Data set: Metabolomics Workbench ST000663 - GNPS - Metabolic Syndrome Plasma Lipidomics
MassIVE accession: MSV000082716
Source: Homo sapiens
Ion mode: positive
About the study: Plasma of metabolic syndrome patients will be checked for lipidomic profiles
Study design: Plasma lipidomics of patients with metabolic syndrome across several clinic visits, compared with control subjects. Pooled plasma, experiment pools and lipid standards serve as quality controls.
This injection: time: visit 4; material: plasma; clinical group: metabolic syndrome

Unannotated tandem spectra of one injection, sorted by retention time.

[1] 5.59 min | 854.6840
++++, 50-100%: [391.2839]
+++, 15-50%: [149.0229 429.3721]
++, 4-15%: [167.0343 184.0741 279.1602 810.4896]
+, 0-4%: [261.1493 408.3098]

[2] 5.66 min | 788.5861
++++, 50-100%: [730.5372]
+++, 15-50%: [184.0731 788.5837]

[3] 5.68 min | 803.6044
++++, 50-100%: [219.1744 220.1776]
+++, 15-50%: [221.1804 786.5290]
+, 0-4%: [620.4714 730.4666 744.4645]

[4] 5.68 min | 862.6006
++++, 50-100%: [804.5491]
++, 4-15%: [184.0734 219.1729 520.5061 802.5485 844.6050]
+, 0-4%: [220.1789 585.5125]

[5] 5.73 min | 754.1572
++++, 50-100%: [184.0735]
++, 4-15%: [125.0013 184.1000]

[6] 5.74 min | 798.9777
++++, 50-100%: [184.0727 391.2811]
+++, 15-50%: [149.0240 781.5421]
++, 4-15%: [483.3633 595.4749 719.4888 756.5513]
+, 0-4%: [86.1029 167.0341]

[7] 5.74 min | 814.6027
++++, 50-100%: [756.5519]
+++, 15-50%: [814.5950]
++, 4-15%: [184.0732]

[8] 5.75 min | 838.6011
++++, 50-100%: [780.5488]
++, 4-15%: [184.0735 838.6026]

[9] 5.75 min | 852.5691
++++, 50-100%: [669.4843 793.4739]
+++, 15-50%: [184.0750 793.5092 794.5432]
++, 4-15%: [575.5151 793.5341 806.4995]
+, 0-4%: [146.9815]

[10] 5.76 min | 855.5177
++++, 50-100%: [578.5178]
+++, 15-50%: [184.0719 577.5230]
++, 4-15%: [476.3188 736.4475 795.5283 837.5992 838.5300 838.5710]
+, 0-4%: [185.0772 672.4841 852.8123]

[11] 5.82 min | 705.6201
++++, 50-100%: [184.0735]
+++, 15-50%: [185.0765 186.0777]
++, 4-15%: [687.5675]
+, 0-4%: [124.9998 703.3138]

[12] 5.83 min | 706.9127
++++, 50-100%: [184.0732]
+++, 15-50%: [185.0759 186.0773]
++, 4-15%: [187.0802 688.5694]
+, 0-4%: [125.0005]

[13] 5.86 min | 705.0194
++++, 50-100%: [184.0735]
+++, 15-50%: [185.0764]
++, 4-15%: [125.0001 686.5655 702.3116]
+, 0-4%: [86.0980]

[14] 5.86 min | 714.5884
++++, 50-100%: [184.0729 573.4850 703.5696]
+++, 15-50%: [542.4939 666.4794]
++, 4-15%: [185.0820 502.4974 520.4993 685.0226]

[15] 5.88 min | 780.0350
++++, 50-100%: [184.0731]

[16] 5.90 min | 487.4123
++++, 50-100%: [487.4073]
+++, 15-50%: [165.0910 203.1077 427.3529 445.3763]
++, 4-15%: [149.0982 175.1078 191.1088 427.3625 429.3721 459.3776]
+, 0-4%: [189.0957]

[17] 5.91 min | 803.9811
++++, 50-100%: [184.0730 782.5671 783.5692]
+++, 15-50%: [745.5565]
++, 4-15%: [185.0765 744.5532]
+, 0-4%: [620.4659 744.4587 784.5707]

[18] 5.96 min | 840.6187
++++, 50-100%: [782.5641]
+++, 15-50%: [840.6112]
++, 4-15%: [184.0734]

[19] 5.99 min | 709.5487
++++, 50-100%: [709.5433]
+++, 15-50%: [184.0716]
++, 4-15%: [185.0749 186.0783]
+, 0-4%: [86.0998 88.1136 187.0798 279.1253 382.3339 456.7875 650.4928 650.5084]

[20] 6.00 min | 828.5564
++++, 50-100%: [828.5508]
++, 4-15%: [645.4827 769.4764]
+, 0-4%: [146.9831 184.0733 472.2498 623.4891 628.5297 770.5690 811.5707]

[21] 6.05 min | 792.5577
++++, 50-100%: [792.5519]
+++, 15-50%: [603.5327 734.5553]
++, 4-15%: [184.0726 369.3521 370.3553 405.3927 609.4793 733.4805]
+, 0-4%: [371.3564 404.3855 406.3956 651.5344 732.5516 733.5566 754.5474 775.5592 783.5719]

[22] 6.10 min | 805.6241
++++, 50-100%: [805.6152]
+++, 15-50%: [184.0726]
+, 0-4%: [369.3496 622.4944 746.4857 782.5600]

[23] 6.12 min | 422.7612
++++, 50-100%: [367.1944]
+++, 15-50%: [422.7610]
++, 4-15%: [163.0145 387.2652]
+, 0-4%: [149.0210 387.3264 419.2574]

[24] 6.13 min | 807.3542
++++, 50-100%: [184.0731]
++, 4-15%: [124.9997 185.0753]

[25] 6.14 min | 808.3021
++++, 50-100%: [184.0731]
+++, 15-50%: [185.0758]
++, 4-15%: [124.9999]

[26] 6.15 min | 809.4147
++++, 50-100%: [184.0728]
+++, 15-50%: [185.0762]
++, 4-15%: [186.0767 794.5646 806.5663]
+, 0-4%: [124.9994]

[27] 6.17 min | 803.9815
++++, 50-100%: [184.0737 782.5661 783.5704]
++, 4-15%: [185.0765 784.5754]

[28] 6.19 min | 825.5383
++++, 50-100%: [184.0744 783.5706 825.5267]
+++, 15-50%: [526.3492 766.5233 782.5540 782.5815]
++, 4-15%: [185.0809 478.3307 765.5779 783.5209 809.5962]
+, 0-4%: [767.5835 772.5456]

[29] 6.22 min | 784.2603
++++, 50-100%: [184.0729]
+++, 15-50%: [185.0757]
++, 4-15%: [124.9997]

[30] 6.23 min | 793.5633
++++, 50-100%: [184.0728]
+++, 15-50%: [185.0763 758.5610 759.5704 760.5674 782.5648 783.5681 784.5710 785.5722]
++, 4-15%: [186.0765 621.4694 760.5976 761.5720 786.5774 786.6003 787.5967]
